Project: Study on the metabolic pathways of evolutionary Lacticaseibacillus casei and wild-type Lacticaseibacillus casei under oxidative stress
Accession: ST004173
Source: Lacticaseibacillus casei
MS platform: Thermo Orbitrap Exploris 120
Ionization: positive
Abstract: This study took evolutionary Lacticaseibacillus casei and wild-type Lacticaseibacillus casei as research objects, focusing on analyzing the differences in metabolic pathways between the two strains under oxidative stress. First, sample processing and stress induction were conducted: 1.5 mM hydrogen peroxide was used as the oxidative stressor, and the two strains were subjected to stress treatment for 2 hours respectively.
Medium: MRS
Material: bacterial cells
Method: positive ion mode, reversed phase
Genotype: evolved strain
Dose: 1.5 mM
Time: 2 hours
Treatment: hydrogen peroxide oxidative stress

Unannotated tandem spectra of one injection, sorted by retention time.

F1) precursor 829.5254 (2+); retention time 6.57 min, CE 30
829.5316:100%
309.2787:25%
1331.7487:11%
1332.7538:8%
310.2823:5%
481.2654:5%
184.0732:4%
525.2905:4%
1375.8173:4%
437.2352:3%
1419.8788:3%
1420.8796:3%
569.3117:3%
1376.7874:3%
393.2083:3%
1463.8884:3%
1464.9158:3%
166.0984:2%
1333.7572:2%
264.2679:2%
1507.9401:2%
349.1833:2%

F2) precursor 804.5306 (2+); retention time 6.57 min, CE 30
309.2786:100%
623.6163:35%
184.0731:18%
177.1120:17%
310.2809:14%
624.6218:13%
307.2626:8%
282.2785:7%
622.6144:7%
300.2907:6%
305.2458:6%
283.1752:5%
175.0965:5%
264.2684:5%
1563.9771:5%
301.2915:5%
155.0701:5%
605.6071:4%
283.2822:4%
641.6318:4%
239.1494:3%
308.2675:3%

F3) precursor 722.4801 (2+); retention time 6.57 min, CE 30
307.2626:100%
184.0731:80%
306.2787:52%
551.3288:44%
177.1121:42%
309.2777:38%
607.3909:33%
495.2652:24%
185.0764:16%
321.2801:16%
155.0701:14%
308.2659:11%
920.0114:11%
195.1227:10%
175.0966:10%
239.1485:9%
287.1488:9%
941.5244:9%
919.5141:8%
263.2368:8%
245.2262:8%
942.0245:8%

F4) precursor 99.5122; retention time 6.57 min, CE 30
69.0334:100%
58.0291:76%
83.0857:64%
82.0648:54%
56.0738:35%

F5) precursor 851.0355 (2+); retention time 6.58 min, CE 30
309.2785:100%
1375.7704:47%
1376.7742:24%
1419.8344:20%
481.2640:18%
525.2833:18%
184.0732:17%
569.3088:16%
310.2818:15%
437.2350:13%
1507.9290:13%
1463.9135:11%
393.2099:11%
1420.8351:10%
1551.9679:10%
1508.9301:9%
613.3297:8%
349.1831:8%
1464.9178:8%
1199.6406:7%
305.1573:7%
177.1121:7%

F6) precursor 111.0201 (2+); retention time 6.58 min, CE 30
90.5069:100%
111.0201:75%
99.5122:57%
78.9989:40%
88.0042:22%
83.9967:15%
115.9640:11%
91.5046:9%
131.5333:9%
138.9800:8%
133.9747:6%
91.0089:6%
69.9937:5%
100.0140:5%
100.5098:4%
97.9999:4%
89.0019:4%
79.9965:3%

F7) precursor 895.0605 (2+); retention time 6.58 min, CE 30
309.2786:100%
1463.8298:45%
1464.8234:21%
525.2873:18%
1507.8983:17%
310.2822:17%
481.2618:16%
569.3134:14%
1551.9523:13%
1595.9836:11%
1508.9077:11%
613.3389:10%
437.2356:10%
349.1825:10%
1640.0195:9%
393.2077:9%
1552.9663:8%
1596.9855:7%
177.1122:7%
1419.8535:7%
305.1557:6%
1331.7455:6%

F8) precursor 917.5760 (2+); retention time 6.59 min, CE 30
917.5815:100%
309.2786:47%
1507.8544:17%
1508.8569:12%
310.2818:9%
525.2888:7%
481.2622:7%
569.3162:6%
1551.9138:6%
437.2362:5%
1552.9230:5%
1596.9976:4%
1640.0107:4%
393.2099:4%
613.3276:4%
1595.9911:3%
1509.8710:3%
1640.9994:3%
349.1828:3%
1684.0433:3%
177.1122:3%
1005.5473:3%

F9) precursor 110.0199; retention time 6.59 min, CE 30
110.0199:100%
77.9987:60%
87.0040:30%
88.0042:24%
78.9989:19%
89.0082:15%
42.0338:14%
68.9934:8%
90.0082:8%
98.0136:6%
82.9965:4%
99.0135:3%
83.9967:3%
69.9935:2%

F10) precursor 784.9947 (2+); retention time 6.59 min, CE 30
184.0732:100%
309.2784:62%
1243.6923:30%
786.5099:21%
1244.6946:19%
310.2820:13%
1287.7571:13%
481.2653:12%
437.2372:10%
1288.7616:10%
1331.8282:9%
525.2914:9%
1375.8599:9%
339.2889:9%
393.2110:8%
1419.8942:7%
1332.8345:7%
569.3116:7%
264.2685:7%
305.1553:6%
349.1829:6%
1245.6948:6%

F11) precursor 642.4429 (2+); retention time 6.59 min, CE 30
311.2942:100%
624.5925:15%
312.2977:14%
309.2785:9%
282.2793:8%
177.1118:6%
623.6156:6%
155.0705:6%
300.2899:5%
627.4247:5%
606.5843:4%
264.2690:4%
578.5848:4%

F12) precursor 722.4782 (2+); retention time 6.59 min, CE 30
307.2626:100%
184.0733:85%
306.2793:65%
551.3279:59%
607.3925:47%
309.2784:40%
495.2656:38%
177.1123:34%
321.2777:18%
185.0775:18%
155.0704:14%
663.4536:14%
308.2664:13%
942.0227:11%
199.0961:10%
919.5087:10%
920.0159:10%
239.1486:9%
175.0965:9%
1073.6476:8%
195.1214:8%
243.1210:8%

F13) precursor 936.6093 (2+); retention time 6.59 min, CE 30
309.2785:100%
310.2816:13%
177.1120:12%
936.6144:9%
305.2482:4%
155.0704:3%

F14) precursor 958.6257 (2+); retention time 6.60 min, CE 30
309.2787:100%
310.2823:17%
177.1120:12%
311.2923:4%
175.0965:4%
155.0699:3%

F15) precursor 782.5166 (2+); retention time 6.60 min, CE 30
309.2785:100%
184.0731:20%
177.1118:17%
310.2824:15%
264.2687:14%
307.2607:8%
239.1490:6%
305.2480:5%
155.0698:4%
306.2487:4%
175.0958:4%
1519.9171:3%
323.2946:3%
243.1221:3%
287.1467:3%
283.1734:3%

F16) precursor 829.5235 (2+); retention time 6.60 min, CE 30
829.5322:100%
309.2785:51%
1331.7430:23%
1332.7515:14%
1375.8073:10%
310.2819:10%
481.2647:8%
525.2907:8%
1376.8038:6%
569.3165:6%
1463.9010:6%
437.2342:6%
1419.8774:5%
1333.7466:5%
349.1834:5%
1464.9042:5%
184.0731:5%
393.2092:4%
1420.8854:4%
1508.9257:4%
648.6286:3%
1507.9413:3%

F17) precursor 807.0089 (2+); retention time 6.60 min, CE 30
309.2786:100%
1287.7174:58%
1288.7209:27%
1331.7684:21%
481.2620:21%
525.2877:18%
310.2825:18%
184.0733:17%
1375.8545:15%
1419.8724:14%
437.2357:14%
1332.7775:13%
1463.8994:12%
569.3121:11%
393.2089:11%
349.1836:9%
1420.8821:9%
305.1575:7%
1243.7252:7%
1376.8514:7%
613.3342:7%
1464.8994:6%

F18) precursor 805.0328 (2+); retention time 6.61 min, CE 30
309.2786:100%
310.2819:19%
177.1122:16%
184.0734:13%
624.6220:8%
155.0703:5%
239.1473:4%
175.0963:3%
305.2463:3%
195.1225:3%
307.2636:3%

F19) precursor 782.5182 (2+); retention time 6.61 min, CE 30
309.2785:100%
184.0732:17%
310.2820:16%
177.1118:14%
264.2681:10%
307.2607:5%
239.1494:4%
155.0696:4%
331.1729:3%
323.2927:3%
305.2457:3%
175.0957:3%
283.1732:3%
287.1464:3%

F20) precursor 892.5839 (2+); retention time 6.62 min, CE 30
309.2785:100%
310.2820:13%
177.1120:13%
305.2478:4%
155.0704:3%

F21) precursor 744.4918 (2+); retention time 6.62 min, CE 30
184.0731:100%
603.5341:38%
307.2609:17%
306.2791:13%
309.2766:10%
177.1123:10%
299.2575:8%
308.2997:8%
321.2784:7%
1464.9088:5%
313.2739:5%
239.1497:3%
310.2811:3%

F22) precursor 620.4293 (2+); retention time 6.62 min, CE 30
311.2943:100%
133.0858:24%
312.2975:14%
602.4406:7%
177.1119:7%
309.2793:5%
155.0702:5%
919.5488:4%
264.2682:4%
920.0518:4%

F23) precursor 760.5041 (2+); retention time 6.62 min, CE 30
184.0732:100%
309.2786:15%
313.2735:4%

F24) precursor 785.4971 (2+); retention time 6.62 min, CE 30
785.5082:100%
184.0732:56%
309.2784:50%
1243.6903:26%
1244.6951:18%
1287.7345:12%
481.2617:11%
310.2821:11%
437.2370:8%
525.2916:6%
1288.7313:6%
1375.8556:6%
1419.8683:5%
349.1837:5%
393.2089:5%
1331.8263:5%
1245.6919:5%
1376.8485:4%
339.2884:4%
264.2677:4%
569.3093:4%
1332.8417:4%

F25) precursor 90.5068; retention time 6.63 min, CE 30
44.0495:100%
72.0808:4%

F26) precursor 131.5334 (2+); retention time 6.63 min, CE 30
111.0201:100%
90.5068:71%
99.5121:53%
86.0963:36%
131.5333:13%
112.0177:12%
88.0042:11%
78.9989:10%
91.5045:9%
111.5218:8%
100.5098:7%
91.0088:4%
69.9935:3%
100.0140:3%
138.9799:3%

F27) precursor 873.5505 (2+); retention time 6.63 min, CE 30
873.5583:100%
309.2786:81%
1419.8004:35%
1420.7960:22%
310.2810:16%
1463.8555:13%
525.2880:11%
481.2622:10%
569.3155:10%
1464.8545:9%
437.2343:8%
1421.7848:8%
393.2089:8%
1507.9376:8%
1551.9698:7%
1552.9548:6%
1508.9320:6%
349.1823:5%
1596.9934:5%
613.3264:5%
692.6546:5%
1595.9899:5%

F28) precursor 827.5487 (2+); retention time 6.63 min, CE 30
309.2785:100%
310.2820:39%
177.1122:12%
165.1134:10%
262.2528:6%
184.0728:5%
311.2884:5%
155.0700:3%
195.1221:3%
264.2686:3%
239.1485:3%

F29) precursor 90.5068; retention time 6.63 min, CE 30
69.0263:100%
48.5651:93%
54.9120:89%

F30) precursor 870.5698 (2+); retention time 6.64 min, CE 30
309.2785:100%
310.2818:13%
177.1120:12%
155.0696:3%
